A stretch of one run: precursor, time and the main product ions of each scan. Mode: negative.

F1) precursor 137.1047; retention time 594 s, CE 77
137.1046,100
109.9796,10
79.0943,8

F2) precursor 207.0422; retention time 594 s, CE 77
177.6878,14
157.5175,14
123.1098,14
66.6506,14
61.9886,100

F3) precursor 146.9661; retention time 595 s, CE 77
61.9885,100
45.9935,5

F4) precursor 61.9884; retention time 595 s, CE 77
61.9885,100
45.9936,8

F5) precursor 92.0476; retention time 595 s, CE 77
92.0477,100
77.8109,9
65.0149,18
63.2764,9

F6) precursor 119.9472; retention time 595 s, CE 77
85.9837,5
85.0102,6
61.9884,100

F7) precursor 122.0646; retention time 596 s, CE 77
122.0649,21
76.0315,100
61.9885,79
60.0411,13

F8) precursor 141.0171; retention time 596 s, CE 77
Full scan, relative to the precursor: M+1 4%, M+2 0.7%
59.0139,100

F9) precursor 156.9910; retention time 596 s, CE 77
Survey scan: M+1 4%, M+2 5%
149.7335,5
133.2320,4
124.7883,5
67.3024,5
59.0140,100

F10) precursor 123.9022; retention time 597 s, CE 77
123.9024,100
73.7673,6
59.0140,11

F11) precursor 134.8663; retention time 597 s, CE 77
134.8657,100
95.0537,3
63.8359,3
53.2069,2
43.8035,3

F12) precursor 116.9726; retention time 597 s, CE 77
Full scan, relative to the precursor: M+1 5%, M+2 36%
99.9262,100
94.9777,30
88.9739,24

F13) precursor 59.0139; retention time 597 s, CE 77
59.0141,100
47.5751,19

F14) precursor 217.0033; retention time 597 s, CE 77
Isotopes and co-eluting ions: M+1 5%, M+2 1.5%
217.0039,8
174.9928,23
59.0139,100

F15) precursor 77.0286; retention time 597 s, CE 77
77.0287,100
61.5432,6
49.3573,6
45.9451,6

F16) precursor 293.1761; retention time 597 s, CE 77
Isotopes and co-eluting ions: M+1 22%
274.8815,17
236.1059,67
221.1550,100
220.1476,60

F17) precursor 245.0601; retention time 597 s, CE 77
167.1343,10
164.8906,9
160.0825,100
98.0627,15
61.9884,62

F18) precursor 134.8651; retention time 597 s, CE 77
134.8655,100
104.8142,3

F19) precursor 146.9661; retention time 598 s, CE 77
61.9885,100

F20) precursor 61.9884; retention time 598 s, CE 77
61.9885,100
45.9935,8

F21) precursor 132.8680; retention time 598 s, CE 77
132.8680,100
108.3181,3
94.1648,3
72.9893,3
44.1983,3

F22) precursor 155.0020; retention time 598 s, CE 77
41.5799,100

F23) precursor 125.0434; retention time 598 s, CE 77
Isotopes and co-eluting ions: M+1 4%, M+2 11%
59.0139,100

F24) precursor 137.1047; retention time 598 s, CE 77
137.1047,100
94.9811,12
82.9875,11

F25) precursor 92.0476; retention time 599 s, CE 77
92.0477,100
65.0148,18
60.5149,14

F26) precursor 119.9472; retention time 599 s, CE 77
91.0116,6
61.9885,100

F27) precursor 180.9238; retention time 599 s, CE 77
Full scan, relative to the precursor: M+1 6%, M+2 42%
180.9238,50
150.3188,23
130.6376,24
87.4377,22
83.0255,100
77.0217,21

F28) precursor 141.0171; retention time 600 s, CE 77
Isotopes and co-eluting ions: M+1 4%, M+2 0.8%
59.0140,100

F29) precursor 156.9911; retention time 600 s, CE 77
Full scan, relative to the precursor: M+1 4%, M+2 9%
59.0139,100
52.0078,4

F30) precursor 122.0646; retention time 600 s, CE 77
94.0293,18
76.0316,100
61.9884,97
53.8921,13

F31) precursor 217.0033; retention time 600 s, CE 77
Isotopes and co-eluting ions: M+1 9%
189.8918,5
187.3920,4
174.9920,27
78.8134,4
59.0139,100

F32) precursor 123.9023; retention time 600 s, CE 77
123.9023,100
112.4700,6
104.2001,6
83.2368,7
59.0141,11
49.5259,6
44.2871,9
43.7278,8

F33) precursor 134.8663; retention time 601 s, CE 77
134.8657,100
126.5598,3
96.0878,3
76.4441,3
42.1546,3

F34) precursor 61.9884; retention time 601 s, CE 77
61.9885,100
45.9935,7

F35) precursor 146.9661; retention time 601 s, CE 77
61.9885,100
45.9935,4

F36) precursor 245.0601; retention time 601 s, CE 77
160.0827,100
98.0627,17
79.9221,8
61.9885,51

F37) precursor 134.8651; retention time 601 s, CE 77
134.8656,100
88.2270,3
71.3963,3
48.0266,3
41.7234,3

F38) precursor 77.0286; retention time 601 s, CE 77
77.0287,100
64.6830,11
59.1272,10
40.4587,9

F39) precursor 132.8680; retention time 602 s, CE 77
132.8681,100
122.9583,3
83.1161,4
75.0289,3

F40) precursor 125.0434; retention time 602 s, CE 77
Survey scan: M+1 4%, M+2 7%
94.1568,5
59.0140,100

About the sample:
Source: Escherichia coli
Instrument: Thermo Orbitrap Exploris 240
Material: bacterial cell pellet
Strain: clinical isolate
Time: 4 h
Dose: 4x MIC
Dataset: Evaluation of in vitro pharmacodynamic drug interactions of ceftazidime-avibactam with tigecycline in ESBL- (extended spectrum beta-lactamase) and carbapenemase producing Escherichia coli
